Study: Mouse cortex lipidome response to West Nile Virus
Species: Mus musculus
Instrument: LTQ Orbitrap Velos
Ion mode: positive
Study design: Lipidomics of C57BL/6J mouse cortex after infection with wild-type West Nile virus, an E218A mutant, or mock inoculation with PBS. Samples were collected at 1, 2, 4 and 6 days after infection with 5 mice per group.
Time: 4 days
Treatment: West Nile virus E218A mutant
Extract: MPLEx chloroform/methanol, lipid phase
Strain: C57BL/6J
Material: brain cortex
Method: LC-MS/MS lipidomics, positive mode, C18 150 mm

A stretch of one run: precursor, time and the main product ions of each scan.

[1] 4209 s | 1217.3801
strong (>30%): 733.865 1199.152
medium (5-30%): 255.267 295.188 369.062 370.161 411.816 460.281 583.613 590.521 662.534 666.196 678.174 814.319 828.699 832.822 847.784 860.047 878.712 895.281 915.094 995.303 1033.744 1076.046 1086.970 1160.185 1175.284 1200.255

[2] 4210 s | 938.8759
strong (>30%): 95.085 121.100 129.067 137.847 155.975 157.122 171.139 185.151 199.171 330.325 432.031 469.909 476.490 479.480 615.489 787.211 929.265
medium (5-30%): 415.080

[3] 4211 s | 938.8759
strong (>30%): 507.659 630.531 655.550 656.481 682.706 683.451 684.482 878.852 920.101 920.927 922.016
medium (5-30%): 469.367 575.593 658.455 680.411 685.298 686.317 710.442 712.385 837.954 850.192 851.628 854.234 856.864 875.785 879.987 893.047 915.786

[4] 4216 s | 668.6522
strong (>30%): 311.273 325.368 339.345 353.310 367.333 381.440 395.396 409.431 423.429 586.610 650.805 652.626 668.649
medium (5-30%): 206.033 255.208 283.211 297.251 464.740 530.693 634.032 651.642
weak (<5%): 241.144 368.112 549.570 570.487 571.562

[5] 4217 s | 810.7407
strong (>30%): 537.557 538.510 539.499 630.682 648.695
medium (5-30%): 183.980 510.479 511.443 523.561 524.537 525.593 536.478 549.749 550.531 551.562 552.584 553.591 564.623 565.581 579.604 618.777 632.735 751.549 792.621 793.787
weak (<5%): 509.503 566.652

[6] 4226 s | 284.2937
strong (>30%): 266.194 284.292
medium (5-30%): 229.238 248.173 267.208
weak (<5%): 95.091 128.092 143.130 144.130 182.106 200.134 230.224 247.167 249.287

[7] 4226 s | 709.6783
strong (>30%): 496.267 551.328 552.331 608.392
medium (5-30%): 115.965 189.785 292.299 361.415 392.409 429.790 495.266 607.385 664.450

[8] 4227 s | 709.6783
strong (>30%): 664.428
medium (5-30%): 691.553 692.606 709.673
weak (<5%): 608.331 649.456 665.438

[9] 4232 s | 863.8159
strong (>30%): 423.006 507.692 535.660 579.462 607.745 620.709 764.000 808.067 845.992 854.944
medium (5-30%): 369.438 500.492 525.436 541.459 551.669 609.284

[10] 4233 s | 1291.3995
strong (>30%): 283.083 295.101 338.354 369.146 370.077 639.782 641.533 642.507 651.808 655.728 660.463 667.542 683.671 853.975 900.703 906.646 910.870 963.737 1135.252 1179.154 1189.318 1194.239 1230.337 1232.080 1232.912 1249.032 1261.162 1274.404

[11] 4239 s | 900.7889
strong (>30%): 577.686 578.624 579.560 883.822
medium (5-30%): 288.190 600.586 601.561 626.596 627.589 865.838 882.930
weak (<5%): 287.218 599.567

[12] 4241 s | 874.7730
strong (>30%): 551.365 552.562 553.588 575.513 857.873
medium (5-30%): 287.231 397.435 573.589 593.119 595.010 599.620 600.531 601.565 603.570 618.692 689.439 691.940 692.590 770.865 837.822 840.459
weak (<5%): 239.195 288.159 311.015 641.547 831.889

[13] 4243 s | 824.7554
strong (>30%): 524.558 525.474 550.513 551.508 552.518 553.584 579.623
medium (5-30%): 523.617 539.622 549.564 564.627 565.588 577.626 578.549 807.874
weak (<5%): 538.650

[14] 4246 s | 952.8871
strong (>30%): 649.628 669.543
medium (5-30%): 891.842 935.220 936.045 943.752
weak (<5%): 625.669 893.023

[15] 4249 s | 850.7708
strong (>30%): 550.537 551.517 552.533 553.536 576.573 577.575 578.565 579.592 833.786 850.772
medium (5-30%): 549.535 565.528 575.537 604.503 605.668
weak (<5%): 564.589 815.840

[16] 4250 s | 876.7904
strong (>30%): 576.541 577.524 578.562 579.558 602.572 603.605 859.763
medium (5-30%): 552.585 573.480 575.643 601.617 604.618 605.626 621.573 841.730
weak (<5%): 551.622

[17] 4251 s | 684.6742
strong (>30%): 270.121 297.311 298.204 424.426 425.471 429.066 430.107 452.456 667.628
medium (5-30%): 269.230 271.195 283.309 284.307 299.314 326.369 340.422 341.126 355.071 356.060 410.344 411.410 422.496 423.466 438.438 439.452 451.444 467.568 666.681

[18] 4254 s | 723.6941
strong (>30%): 625.545 681.567 705.499 706.590 723.691
medium (5-30%): 361.273 364.256 365.183 438.384 443.238 477.270 575.431 581.752 595.998 597.484 599.532 600.515 626.609 639.479 660.585 663.764 677.824 678.950 679.658 682.351 689.158 696.862 707.479

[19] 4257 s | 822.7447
strong (>30%): 549.471 551.531
medium (5-30%): 523.557 563.579 577.656 805.917

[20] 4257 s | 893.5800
strong (>30%): 501.612 519.563
medium (5-30%): 340.043 520.280 833.786 875.749 876.737
weak (<5%): 637.680 761.692 810.733

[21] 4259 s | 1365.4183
strong (>30%): 387.179 737.758 974.873 1120.301 1192.436 1194.312 1232.207 1246.312 1248.262 1264.708 1306.144 1330.245 1348.562
medium (5-30%): 281.086 369.159 370.284 371.069 447.426 519.509 597.946 743.799 757.575 913.900 1001.396 1036.006 1062.165 1110.795 1208.783

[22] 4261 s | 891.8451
strong (>30%): 891.840
medium (5-30%): 587.626 621.573 635.670
weak (<5%): 241.051 313.279 410.477 437.452 530.600 543.656 557.503 589.912 591.330 599.765 601.616 609.223 639.589 649.650 708.359 735.672 791.445 804.856 806.897 835.731 843.364 849.202 873.985 874.898

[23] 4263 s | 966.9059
strong (>30%): 469.426 497.472 507.451 535.692 683.560 684.549 709.563 710.520 948.020 948.995 949.959
medium (5-30%): 451.468 479.717 525.471 553.534 658.564 682.619 685.488 686.527 693.721 712.585 721.797 763.791 819.890 879.476 905.918 906.959 908.327

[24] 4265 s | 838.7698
strong (>30%): 538.764 539.515 551.721 553.561 564.679 565.617 566.621 567.731 578.572 579.696 658.673 791.794 821.766 822.856
medium (5-30%): 411.388 509.674 536.520 537.679 550.626 552.595 563.547 592.885 593.673 607.485 660.092 756.742 761.785 765.025

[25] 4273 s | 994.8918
strong (>30%): 423.449 465.521 479.529 535.696 553.528 567.568 581.589 609.647 819.847 833.946 847.847 861.859 875.854 889.822 912.816 931.964 935.101 976.093 976.982 977.998 978.903
medium (5-30%): 521.751 721.746 735.571 749.781 791.810 805.915 920.928

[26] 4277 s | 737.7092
strong (>30%): 184.073 185.077 186.077

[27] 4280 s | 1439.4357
strong (>30%): 508.748 1052.862 1284.332 1366.300 1383.822 1385.205 1422.179 1423.652
medium (5-30%): 295.960 369.195 519.430 613.920 664.468 715.672 719.996 832.897 833.785 1120.355 1152.218 1168.066 1170.985 1199.870 1210.609 1235.059 1352.278 1370.442 1376.831 1380.411

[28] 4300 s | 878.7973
strong (>30%): 577.549 578.555 579.557 604.610 605.571 861.811
medium (5-30%): 552.582 553.538 576.586 580.629 581.576 603.767 606.570 607.736
weak (<5%): 575.539

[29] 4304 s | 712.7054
strong (>30%): 297.228 298.269 326.275 424.509 425.405 452.464 453.539 481.534 695.662
medium (5-30%): 269.333 270.262 283.251 299.363 325.350 327.335 354.321 382.380 395.383 396.461 410.432 423.417 438.502 439.448 451.524 466.538 467.567 480.543 694.741

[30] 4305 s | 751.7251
strong (>30%): 364.320 392.331 734.724
medium (5-30%): 361.373 389.385 611.731 709.635 734.014 735.543

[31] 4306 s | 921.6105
strong (>30%): 339.815 529.615 547.593 902.984 904.074 904.879
medium (5-30%): 417.490 509.350 577.729 582.394 591.725 613.542 616.667 641.396 643.741 649.605 650.887 669.471 683.871 789.773 823.208 836.713 843.655 861.253 862.215 874.817 875.845 877.894

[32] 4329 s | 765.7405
strong (>30%): 624.622
medium (5-30%): 667.634 747.514 748.731
weak (<5%): 623.630

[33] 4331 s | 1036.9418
strong (>30%): 423.476 451.507 465.533 479.530 567.479 595.505 623.636 651.610 707.737 721.810 847.874 861.910 875.925 890.045 1019.102 1020.033
medium (5-30%): 493.461 581.579 609.653 749.753 763.704 777.809 791.817 805.791 819.813 833.843 903.994 1017.978

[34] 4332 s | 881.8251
strong (>30%): 578.612 579.594 580.606 581.579 582.599 607.619 608.597 864.882
medium (5-30%): 552.593 553.556 577.758 605.608 606.611 863.855

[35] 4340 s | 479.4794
strong (>30%): 425.426
medium (5-30%): 405.370 426.487 461.458 462.381
weak (<5%): 407.490

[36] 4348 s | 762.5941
strong (>30%): 184.004
medium (5-30%): 184.973 745.766
weak (<5%): 186.086 621.581 744.867

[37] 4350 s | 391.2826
strong (>30%): 148.952 279.095
medium (5-30%): 113.066 166.976 261.027 373.260

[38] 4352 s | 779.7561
strong (>30%): 411.091

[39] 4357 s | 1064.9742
strong (>30%): 1047.226
medium (5-30%): 367.215 423.473 425.135 685.049 738.073 805.807 809.069 819.739 862.104 876.156 889.986 890.603 978.309 982.990 991.355 1003.198 1007.196 1008.432 1019.104 1030.336 1047.998
weak (<5%): 579.266 963.093 1018.088

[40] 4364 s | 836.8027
strong (>30%): 184.073
medium (5-30%): 124.999 176.092 185.077 482.557 506.164 720.461 749.160
weak (<5%): 122.979 174.828 198.176 257.239 274.035 552.721 757.252

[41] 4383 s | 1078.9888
strong (>30%): 1061.129
medium (5-30%): 320.209 708.598 721.796 758.920 1019.100 1022.138 1035.295 1037.447 1041.214 1049.175 1062.137
weak (<5%): 311.261 665.761 757.540 816.839 933.086 1043.072 1069.325

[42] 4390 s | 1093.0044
strong (>30%): 1075.371
medium (5-30%): 625.599 630.617 679.776 721.870 764.845 820.395 836.995 876.654 877.767 939.797 1002.110 1005.173 1019.155 1031.343 1035.708 1036.956 1046.332 1047.251 1048.151 1049.341 1050.218 1054.914 1058.498 1063.330 1064.442 1065.167 1076.262

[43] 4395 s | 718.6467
strong (>30%): 305.188 560.771 567.026 577.816 664.933 700.765
medium (5-30%): 220.257 293.306 378.424 429.520 455.679 460.433 592.509 607.214 625.806 645.297 647.634 675.207 676.869

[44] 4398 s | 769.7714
strong (>30%): 399.994
medium (5-30%): 155.879 195.031 322.194 398.994 404.691 507.801 577.194 590.448 665.135 680.008 758.191

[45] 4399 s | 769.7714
strong (>30%): 628.562
medium (5-30%): 685.911 751.846 752.879
weak (<5%): 387.140 629.417 709.499

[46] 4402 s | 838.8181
strong (>30%): 184.073
medium (5-30%): 108.847 130.996 202.187 216.167 524.241 534.244 565.367 621.124 773.562

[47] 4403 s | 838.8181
strong (>30%): 565.531 608.598 653.689 755.573 761.580 791.420 803.000 806.962 820.913 821.801
medium (5-30%): 200.155 407.121 446.342 506.542 527.361 535.740 551.723 613.764 651.597 671.551 767.789 773.443 779.669 804.896 810.689 812.875 823.175 832.316

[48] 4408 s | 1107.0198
strong (>30%): 490.128 503.717 721.561 832.865 902.071 935.215 1063.350 1089.306 1090.048
medium (5-30%): 270.109 307.336 507.658 571.380 637.625 708.610 770.000 826.657 850.888 924.055 956.913 1012.082 1061.102 1074.157 1079.155 1081.177

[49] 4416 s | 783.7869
strong (>30%): 184.073
medium (5-30%): 146.981 185.076 600.504

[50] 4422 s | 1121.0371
strong (>30%): 430.403 479.566 507.589 991.158 1028.434 1061.134 1080.201 1102.199 1103.223
medium (5-30%): 423.437 645.483 647.550 656.791 743.895 833.867 866.744 878.480 901.000 967.260 995.356 1009.205 1021.259 1022.998 1044.882 1057.641 1074.165 1089.283 1091.565

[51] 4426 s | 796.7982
strong (>30%): 354.392 453.479 480.496 481.494 523.510 655.534
medium (5-30%): 325.297 327.338 353.295 355.299 368.368 381.366 383.325 396.387 397.366 409.493 424.496 425.471 438.466 467.550 479.682 495.512 508.582 509.600 551.563 616.678 753.534 779.652
